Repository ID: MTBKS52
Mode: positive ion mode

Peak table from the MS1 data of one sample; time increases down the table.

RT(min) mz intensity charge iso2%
17.50 517.427 2.3e1 - -
17.50 695.473 2.2e1 - -
17.50 722.532 2.2e1 - -
17.50 640.556 6.6e1 - -
17.50 657.581 6.5e1 - -
17.50 115.082 6.3e1 - -
17.50 682.639 6.2e1 - -
17.50 506.459 5.0e1 - -
17.50 498.486 4.1e1 - -
17.50 407.320 1.9e1 - -
17.50 462.834 1.6e1 - -
17.51 655.580 6.0e1 - -
17.51 629.549 5.9e1 - -
17.51 702.833 5.8e1 - -
17.51 539.516 5.5e1 - -
17.51 484.468 4.1e1 - -
17.51 542.544 3.9e1 - -
17.51 544.468 3.6e1 - -
17.52 718.686 6.1e1 - -
17.52 510.483 5.8e1 - -
17.52 520.463 5.3e1 - -
17.52 742.669 4.2e1 - -
17.52 502.414 2.3e1 - -
17.52 452.404 1.8e1 - -
17.52 557.583 1.4e1 - -
17.53 659.609 6.3e1 - -
17.53 671.593 5.8e1 - -
17.53 663.640 5.7e1 - -
17.53 677.628 5.7e1 - -
17.53 598.595 5.0e1 - -
17.53 525.508 4.1e1 - -
17.53 570.457 2.5e1 - -
17.53 666.813 1.8e1 - -
17.53 341.247 1.5e1 - -
17.54 706.697 6.5e1 - -
17.54 553.526 6.3e1 - -
17.54 718.698 4.7e1 - -
17.54 732.706 4.6e1 - -
17.54 683.589 4.1e1 - -
17.54 494.456 3.9e1 - -
